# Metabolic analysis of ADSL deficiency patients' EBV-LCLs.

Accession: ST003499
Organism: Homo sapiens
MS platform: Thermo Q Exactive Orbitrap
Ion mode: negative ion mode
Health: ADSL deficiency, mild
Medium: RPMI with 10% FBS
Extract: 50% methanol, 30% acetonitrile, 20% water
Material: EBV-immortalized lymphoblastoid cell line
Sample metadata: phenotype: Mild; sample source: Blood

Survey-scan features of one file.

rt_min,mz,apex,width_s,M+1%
2.61,103.040,4.1e5,9,-
2.61,177.023,3.2e5,5,-
2.61,162.023,2.8e5,5,-
2.61,166.051,2.2e5,14,-
2.61,481.247,1.9e5,6,-
2.61,201.088,1.6e5,5,-
2.61,159.030,1.5e5,7,-
2.61,496.271,1.5e5,6,-
2.61,495.262,1.4e5,6,54
2.61,147.066,1.3e5,9,-
2.61,175.061,1.3e5,44,-
2.61,180.067,1.1e5,14,-
2.61,94.030,1.1e5,41,-
2.61,469.247,1.1e5,6,-
2.61,247.083,9.5e4,8,-
2.61,125.036,9.1e4,11,-
2.61,158.046,7.6e4,9,-
2.61,113.036,7.6e4,38,-
2.61,154.942,6.9e4,10,-
2.61,136.040,6.0e4,30,-
2.63,457.248,1.7e5,6,-
2.63,114.056,1.6e5,30,-
2.63,172.098,1.3e5,8,-
2.63,154.015,9.8e4,5,-
2.63,111.009,5.4e4,19,-
2.65,132.868,2.8e5,16,-
2.65,176.817,2.6e5,28,-
2.65,213.054,9.0e4,5,-
2.65,136.863,8.6e4,9,-
2.68,178.815,4.1e5,28,-
2.68,107.934,2.3e5,239,-
2.68,180.813,2.1e5,30,-
2.70,186.041,8.3e4,18,-
2.72,125.900,2.6e5,15,-
2.74,195.906,1.3e5,55,-
2.74,252.169,5.3e4,39,-
2.74,168.999,5.1e4,6,-
2.74,228.205,4.9e4,21,-
2.76,252.088,8.7e4,21,-
2.76,94.978,4.9e4,18,-
2.78,179.035,2.5e5,21,-
2.78,230.986,4.6e4,37,-
2.80,281.099,2.4e5,24,-
2.80,240.085,1.1e5,21,-
2.82,80.917,2.4e5,26,-
2.82,392.069,6.6e4,24,-
2.82,185.013,6.0e4,8,-
2.82,146.082,5.9e4,10,-
2.82,128.072,5.7e4,55,-
2.82,225.088,5.0e4,30,-
2.82,437.215,4.8e4,15,-
2.82,112.999,4.7e4,30,-
2.84,73.030,5.4e5,40,-
2.84,298.030,6.4e4,25,-
2.84,118.051,5.4e4,50,-
2.84,299.150,4.6e4,34,-
2.86,194.906,5.7e5,57,-
2.86,162.077,2.7e5,10,-
2.86,140.035,6.3e4,25,-
2.89,300.028,7.5e4,21,-
2.89,144.030,6.0e4,28,-
2.89,219.190,5.4e4,29,-
2.89,233.103,4.6e4,9,-
2.91,125.900,2.5e5,16,-
2.91,154.037,5.4e4,30,-
2.91,94.984,4.5e4,13,-
2.95,88.040,2.1e5,28,-
2.95,280.983,5.2e4,37,-
2.95,236.060,4.6e4,13,-
2.95,219.161,4.5e4,24,-
2.97,78.919,2.6e5,57,-
2.97,220.767,1.0e5,49,-
2.97,156.943,8.5e4,65,-
2.97,219.141,5.0e4,25,-
2.97,208.935,4.9e4,24,-
2.97,198.023,4.9e4,33,-
2.99,218.067,4.4e4,19,-
3.01,207.830,5.4e4,35,-
3.03,110.976,1.3e5,22,-
3.03,131.054,8.3e4,25,-
3.03,168.014,6.5e4,18,-
3.03,267.233,5.1e4,8,-
3.03,160.849,5.0e4,8,-
3.03,258.782,4.5e4,9,-
3.03,132.013,4.5e4,18,-
3.03,224.093,4.5e4,14,-
3.05,440.861,5.4e4,42,-
3.05,149.024,4.4e4,35,-
3.07,190.072,3.1e5,25,10
3.07,215.129,4.9e4,16,-
3.07,195.139,4.8e4,25,-
3.12,173.045,5.7e5,24,10
3.14,228.932,5.3e5,68,-
3.14,206.950,1.5e5,64,-
3.14,244.906,7.7e4,59,-
3.14,272.922,6.6e4,47,-
3.14,163.040,5.9e4,44,-
3.14,249.063,5.3e4,10,-
3.16,170.090,5.3e4,45,-
3.16,346.016,4.9e4,9,-
